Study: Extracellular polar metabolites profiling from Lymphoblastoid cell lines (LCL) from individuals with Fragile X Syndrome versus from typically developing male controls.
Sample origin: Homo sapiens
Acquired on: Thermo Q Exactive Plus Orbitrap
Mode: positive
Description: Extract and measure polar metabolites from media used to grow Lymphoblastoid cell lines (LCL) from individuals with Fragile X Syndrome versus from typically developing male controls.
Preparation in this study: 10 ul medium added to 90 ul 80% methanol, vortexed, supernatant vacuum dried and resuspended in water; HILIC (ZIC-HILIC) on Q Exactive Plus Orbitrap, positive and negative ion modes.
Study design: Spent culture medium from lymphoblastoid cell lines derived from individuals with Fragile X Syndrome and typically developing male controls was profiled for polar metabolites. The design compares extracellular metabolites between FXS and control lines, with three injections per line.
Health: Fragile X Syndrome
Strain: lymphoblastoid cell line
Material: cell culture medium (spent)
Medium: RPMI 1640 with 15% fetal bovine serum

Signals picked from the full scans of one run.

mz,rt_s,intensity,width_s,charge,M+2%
169.097,732,2.8e4,26,-,-
154.912,732,2.5e4,16,-,-
162.907,732,2.4e4,29,-,-
154.097,732,2.3e4,32,-,-
164.930,734,3.1e5,45,-,-
97.076,734,2.9e5,15,-,-
124.041,734,1.2e5,39,-,-
183.975,734,4.4e4,74,-,-
137.071,734,4.3e4,99,-,-
224.111,734,3.8e4,76,-,-
242.907,734,3.4e4,40,-,-
358.233,734,3.1e4,29,-,-
188.129,734,2.8e4,25,-,-
685.202,734,2.8e4,42,-,-
150.112,734,2.0e4,9,-,-
203.150,735,7.8e4,28,-,-
186.112,735,3.4e4,44,-,-
125.071,736,3.3e5,28,-,-
144.927,736,8.2e4,41,-,-
186.944,736,6.3e4,32,-,-
114.105,736,3.5e4,45,-,-
74.101,736,3.3e4,9,-,-
238.952,736,3.1e4,38,-,-
179.126,736,2.7e4,26,-,-
87.100,736,2.3e4,23,-,-
502.316,736,2.2e4,9,-,-
325.160,738,1.3e5,18,-,-
190.097,738,4.8e4,29,-,-
234.917,738,3.8e4,29,-,-
306.217,738,3.1e4,32,-,-
216.878,738,3.0e4,32,-,-
232.169,738,2.5e4,15,-,-
168.946,738,2.4e4,20,-,-
177.102,739,1.2e5,47,-,-
487.213,739,8.1e4,18,-,-
347.142,739,4.9e4,18,-,-
151.086,739,4.5e4,83,-,-
107.967,739,3.3e4,40,-,-
154.922,739,2.7e4,28,-,-
113.112,739,2.6e4,23,-,-
196.064,739,2.6e4,15,-,-
198.112,739,2.6e4,6,-,-
158.081,739,2.4e4,42,-,-
509.194,741,2.7e4,7,-,-
160.181,742,3.3e4,25,-,-
91.095,742,3.0e4,31,-,-
178.086,742,3.0e4,45,-,-
164.107,742,2.7e4,44,-,-
195.138,742,2.6e4,25,-,-
152.082,745,3.3e4,50,-,-
167.118,745,2.8e4,10,-,-
166.123,747,2.7e4,32,-,-
255.097,748,6.4e4,25,-,-
758.220,748,6.2e4,32,-,-
130.080,748,6.1e4,19,-,-
301.009,748,4.8e4,23,-,-
322.991,748,4.4e4,28,-,-
141.113,748,3.2e4,23,-,-
147.106,750,9.9e4,10,-,-
133.101,750,3.8e4,34,-,-
150.027,750,3.4e4,102,-,-
133.061,750,3.1e4,13,-,-
760.218,750,2.9e4,23,-,-
147.107,751,1.1e5,9,-,-
192.080,751,6.1e4,22,-,-
130.106,751,5.7e4,16,-,-
132.091,751,5.7e4,15,-,-
157.080,751,4.8e4,28,-,-
365.105,751,4.7e4,66,-,-
150.091,751,4.5e4,143,-,-
212.106,751,4.4e4,26,-,-
168.123,751,2.9e4,61,-,-
358.200,753,2.8e5,16,1,-
189.134,753,2.1e5,19,-,-
173.128,753,7.6e4,17,-,-
214.099,753,5.8e4,28,-,-
204.134,753,5.3e4,15,-,-
368.220,753,4.2e4,15,-,-
413.164,753,3.4e4,12,-,-
236.998,753,3.1e4,10,-,-
457.127,753,2.6e4,13,-,-
250.051,754,1.5e5,26,-,-
209.074,754,1.1e5,26,-,-
82.066,754,8.7e4,35,-,-
315.187,754,7.9e4,13,-,-
251.135,754,4.6e4,28,-,-
186.008,754,4.0e4,38,-,-
276.054,754,3.3e4,15,-,-
110.097,754,3.0e4,16,-,-
124.059,754,2.6e4,9,-,-
210.108,755,1.1e5,20,-,-
371.119,755,8.8e4,15,-,-
337.169,755,8.7e4,16,-,-
289.053,755,8.0e4,19,-,-
185.069,755,5.0e4,16,-,-
708.509,755,4.9e4,118,-,-
293.218,755,4.9e4,12,-,-
479.122,755,4.4e4,10,-,-
225.014,755,4.2e4,25,-,-
350.135,755,3.8e4,10,-,-
289.041,755,3.7e4,29,-,-
102.055,755,3.5e4,60,-,-
245.056,755,3.5e4,16,-,-
99.100,755,2.5e4,15,-,-
164.070,755,2.5e4,17,-,-
246.181,757,3.9e5,16,1,-
359.163,757,1.4e5,15,-,-
311.035,757,1.4e5,22,-,-
435.145,757,4.8e4,10,-,-
235.080,757,4.5e4,23,-,-
85.065,757,3.5e4,13,-,-
136.062,757,2.5e4,9,-,-
112.076,758,1.3e5,26,-,-
101.108,758,1.1e5,20,-,-
349.137,758,7.5e4,16,-,-
244.059,758,6.7e4,22,-,-
207.050,758,4.6e4,19,-,-
156.149,758,4.1e4,74,-,-
685.202,758,3.9e4,15,-,-
200.201,758,3.8e4,89,-,-
267.059,758,3.7e4,23,-,-
160.181,758,3.3e4,22,-,-
377.161,758,2.9e4,13,-,-
231.069,760,1.4e5,26,-,-
315.038,760,2.5e4,15,-,-
428.275,761,7.9e4,80,-,-
174.124,761,6.2e4,16,-,-
285.200,761,3.6e4,13,-,-
97.065,761,2.9e4,10,-,-
177.061,763,3.2e4,15,-,-
196.126,763,3.2e4,12,-,-
297.041,764,3.5e4,23,-,-
249.067,766,5.1e4,29,-,-
201.972,766,3.8e4,12,-,-
130.154,766,3.5e4,76,-,-
168.123,766,2.7e4,10,-,-
133.061,766,2.6e4,13,-,-
146.092,766,2.6e4,12,-,-
139.123,767,4.3e5,6,-,-
186.912,767,4.6e4,17,-,-
124.041,769,1.2e5,38,-,-
163.123,769,3.8e4,15,-,-
107.967,769,2.6e4,22,-,-
234.185,769,2.4e4,6,-,-
188.129,769,2.4e4,12,-,-
138.055,770,9.9e4,7,-,-
74.102,770,3.0e4,20,-,-
212.212,770,2.6e4,12,-,-
74.100,771,7.3e4,17,-,-
685.201,771,2.6e4,7,-,-
178.086,773,3.7e4,13,-,-
174.131,773,3.6e4,133,-,-
206.190,773,3.5e4,35,-,-
96.056,773,3.2e4,17,-,-
175.089,774,1.0e5,25,-,-
759.220,774,7.3e4,16,-,-
186.196,774,5.2e4,102,-,-
339.041,774,5.2e4,12,-,-
259.075,774,4.9e4,12,-,-
175.087,774,4.6e4,6,-,-
183.149,774,4.6e4,77,-,-
186.008,774,3.9e4,9,-,-
317.047,774,3.6e4,10,-,-
110.097,774,2.4e4,6,-,-
175.152,776,4.4e4,9,-,-
134.060,776,3.1e4,15,-,-
317.059,777,1.3e5,17,-,-
491.170,777,8.8e4,27,-,-
163.112,777,5.7e4,48,-,-
135.080,777,5.0e4,16,-,-
272.258,777,4.9e4,39,-,-
589.287,779,6.3e4,23,-,-
240.112,779,3.5e4,14,-,-
175.045,780,1.6e5,22,-,-
393.181,780,1.1e5,25,-,-
220.106,780,8.5e4,25,-,-
175.077,780,8.5e4,20,-,-
396.226,780,5.9e4,35,-,-
368.195,780,5.6e4,17,-,-
428.129,780,5.2e4,22,-,-
219.028,780,4.4e4,27,-,-
286.237,780,3.6e4,85,-,-
157.108,782,4.0e5,12,-,-
175.103,782,2.6e5,10,-,-
175.136,782,2.5e5,19,-,-
175.096,782,1.5e5,25,-,-
579.260,782,5.1e4,16,-,-
91.095,782,4.0e4,32,-,-
124.059,782,3.3e4,12,-,-
152.107,782,3.3e4,19,-,-
175.143,783,2.7e5,9,-,-
175.133,783,2.4e5,17,-,-
427.131,783,5.5e4,27,-,-
125.071,784,3.9e5,76,-,-
393.193,784,3.4e5,25,-,-
114.103,784,3.1e5,22,-,-
131.129,784,2.0e5,13,-,-
406.147,784,1.6e5,17,-,-
237.080,784,8.3e4,41,-,-
665.280,784,7.7e4,9,-,-
